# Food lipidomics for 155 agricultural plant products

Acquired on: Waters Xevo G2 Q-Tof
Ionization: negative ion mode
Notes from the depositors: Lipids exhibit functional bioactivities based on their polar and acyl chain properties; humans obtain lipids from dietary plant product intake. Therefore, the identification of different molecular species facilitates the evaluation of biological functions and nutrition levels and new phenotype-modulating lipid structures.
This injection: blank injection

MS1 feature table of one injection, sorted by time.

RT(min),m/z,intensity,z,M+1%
8.71,322.715,4.7e2,-,-
8.71,146.966,4.1e2,-,-
8.71,670.441,1.7e2,-,-
8.71,142.882,4.9e2,-,-
8.71,106.042,2.5e2,-,-
8.71,221.843,2.2e2,-,-
8.72,162.837,2.7e2,-,-
8.72,124.047,1.5e2,-,-
8.72,216.907,1.6e2,-,-
8.73,160.840,2.8e2,-,-
8.73,112.985,1.1e2,-,-
8.73,199.801,2.5e2,-,-
8.73,187.938,1.8e2,-,-
8.73,254.870,1.4e2,-,-
8.74,181.941,2.3e2,-,-
8.74,201.957,2.2e2,-,-
8.74,119.949,2.5e2,-,-
8.74,697.472,1.8e2,-,-
8.75,123.056,3.2e2,-,-
8.76,146.966,4.8e2,-,-
8.76,120.055,1.6e2,-,-
8.77,136.050,2.3e2,-,-
8.77,128.037,2.1e2,-,-
8.77,107.023,2.6e2,-,-
8.77,697.463,1.3e2,-,-
8.78,162.840,2.3e2,-,-
8.78,224.897,1.7e2,-,-
8.78,194.086,1.3e2,-,-
8.80,672.484,2.8e2,-,-
8.80,693.451,3.0e2,-,-
8.81,318.722,4.0e2,-,-
8.81,123.059,3.2e2,-,-
8.82,320.720,4.6e2,-,-
8.82,182.837,2.9e2,-,-
8.83,146.967,3.3e2,-,-
8.83,162.837,2.9e2,-,-
8.83,121.030,2.7e2,-,-
8.83,670.460,1.4e2,-,-
8.84,181.938,2.9e2,-,-
8.84,130.043,1.5e2,-,-
8.84,142.882,4.6e2,-,-
8.85,110.035,1.3e2,-,-
8.85,199.802,4.4e2,-,-
8.85,137.038,2.4e2,-,-
8.85,257.821,2.3e2,-,-
8.85,231.928,2.1e2,-,-
8.85,288.902,1.1e2,-,-
8.86,219.845,5.0e2,-,-
8.86,123.056,3.0e2,-,-
8.86,187.938,2.5e2,-,-
8.87,182.838,1.9e2,-,-
8.87,221.837,3.5e2,-,-
8.87,120.055,2.1e2,-,-
8.87,113.002,1.7e2,-,-
8.87,485.276,1.4e2,-,-
8.88,257.822,2.6e2,-,-
8.88,324.712,1.9e2,-,-
8.88,670.439,3.2e2,-,-
8.89,219.849,3.7e2,-,-
8.89,699.488,1.4e2,-,-
8.89,669.442,3.7e2,-,-
8.90,123.055,3.5e2,-,-
8.90,199.810,2.9e2,-,-
8.90,112.997,2.1e2,-,-
8.90,130.045,1.4e2,-,-
8.91,669.456,4.2e2,-,-
8.91,324.718,3.2e2,-,-
8.91,696.474,1.3e2,-,-
8.92,182.835,2.6e2,-,-
8.92,107.026,1.4e2,-,-
8.92,162.839,2.6e2,-,-
8.92,201.799,1.2e2,-,-
8.92,494.109,1.2e2,-,-
8.92,142.881,4.6e2,-,-
8.92,150.064,2.9e2,-,-
8.92,139.008,1.3e2,-,-
8.93,670.453,2.4e2,-,-
8.93,324.714,3.1e2,-,-
8.94,669.446,3.9e2,-,-
8.94,106.040,2.8e2,-,-
8.94,167.875,1.5e2,-,-
8.95,216.913,2.7e2,-,-
8.95,672.462,2.1e2,-,-
8.96,496.112,2.0e2,-,-
8.96,691.447,1.4e2,-,-
8.97,160.843,2.1e2,-,-
8.97,696.477,1.9e2,-,-
8.97,124.049,3.0e2,-,-
8.97,255.818,2.1e2,-,-
8.97,288.753,2.0e2,-,-
8.98,324.711,3.6e2,-,-
8.98,162.841,2.4e2,-,-
8.98,127.051,1.5e2,-,-
8.98,187.936,1.2e2,-,-
8.99,322.716,4.6e2,-,-
8.99,146.968,2.9e2,-,-
8.99,123.059,2.2e2,-,-
9.00,136.051,2.9e2,-,-
9.00,142.885,3.5e2,-,-
9.00,139.010,2.2e2,-,-
9.00,106.044,2.0e2,-,-
9.00,130.994,1.2e2,-,-
9.01,144.882,4.7e2,-,-
9.01,696.472,1.9e2,-,-
9.02,221.843,2.4e2,-,-
9.02,430.619,1.7e2,-,-
9.02,138.021,1.4e2,-,-
9.03,142.881,3.9e2,-,-
9.03,169.873,1.2e2,-,-
9.03,123.056,3.5e2,-,-
9.03,231.931,1.6e2,-,-
9.04,106.039,2.9e2,-,-
9.04,150.065,1.6e2,-,-
9.04,167.877,1.5e2,-,-
9.04,257.818,2.4e2,-,-
9.04,134.037,1.9e2,-,-
9.04,125.034,1.3e2,-,-
9.05,485.281,2.2e2,-,-
9.05,121.035,1.6e2,-,-
9.05,157.929,1.5e2,-,-
9.07,144.882,3.9e2,-,-
9.07,672.475,3.8e2,-,-
9.07,199.805,3.0e2,-,-
9.07,146.967,2.7e2,-,-
9.07,136.051,2.5e2,-,-
9.08,139.005,1.9e2,-,-
9.09,255.821,4.1e2,-,-
9.09,695.443,3.3e2,-,-
9.09,263.891,3.1e2,-,-
9.09,127.055,1.5e2,-,-
9.10,219.845,4.0e2,-,-
9.10,107.020,1.2e2,-,-
9.10,137.038,2.7e2,-,-
9.10,318.717,2.3e2,-,-
9.10,137.013,2.2e2,-,-
9.10,160.836,1.4e2,-,-
9.10,320.710,4.8e2,-,-
9.10,257.817,2.1e2,-,-
9.10,125.036,1.6e2,-,-
9.11,106.039,3.1e2,-,-
9.11,121.043,2.1e2,-,-
9.12,146.963,3.3e2,-,-
9.12,162.842,2.1e2,-,-
9.12,130.043,1.3e2,-,-
9.12,695.462,4.0e2,-,-
9.13,162.065,2.6e2,-,-
9.14,255.824,2.5e2,-,-
9.14,231.935,1.4e2,-,-
9.15,160.839,2.9e2,-,-
9.15,693.454,1.7e2,-,-
9.15,124.050,2.6e2,-,-
9.16,697.498,1.6e2,-,-
9.16,297.865,1.5e2,-,-
9.16,142.880,3.0e2,-,-
9.16,171.070,1.8e2,-,-
9.16,162.837,2.7e2,-,-
9.16,696.463,1.7e2,-,-
9.17,492.110,2.3e2,-,-
9.17,106.037,2.1e2,-,-
9.18,106.042,2.3e2,-,-
9.18,167.876,1.2e2,-,-
9.18,216.908,2.4e2,-,-
9.18,485.286,2.0e2,-,-
9.18,160.841,2.0e2,-,-
9.19,136.053,2.2e2,-,-
9.19,162.895,1.7e2,-,-
9.19,130.042,1.6e2,-,-
9.19,318.722,3.4e2,-,-
9.20,219.846,4.5e2,-,-
9.20,148.048,2.4e2,-,-
9.21,195.810,3.5e2,-,-
9.21,142.882,3.2e2,-,-
9.21,146.966,4.3e2,-,-
9.21,130.041,3.6e2,-,-
9.21,231.933,1.8e2,-,-
9.22,124.055,2.8e2,-,-
9.22,123.056,2.5e2,-,-
9.23,695.465,4.0e2,-,-
9.23,485.283,2.2e2,-,-
9.23,696.476,3.9e2,-,-
9.23,134.037,1.6e2,-,-
9.23,127.047,2.7e2,-,-
9.24,144.881,4.4e2,-,-
9.24,199.804,3.9e2,-,-
9.24,261.889,3.2e2,-,-
9.24,221.845,3.2e2,-,-
9.24,106.040,1.8e2,-,-
9.24,169.878,1.6e2,-,-
9.24,263.889,1.3e2,-,-
9.24,669.453,4.7e2,-,-
9.24,201.959,4.0e2,-,-
9.24,146.881,3.3e2,-,-
9.24,324.714,2.4e2,-,-
9.25,257.818,2.3e2,-,-
9.26,187.940,3.7e2,-,-
9.27,216.907,2.0e2,-,-
9.27,221.840,3.5e2,-,-
9.28,144.884,3.3e2,-,-
9.28,324.711,3.0e2,-,-
9.28,142.888,1.4e2,-,-
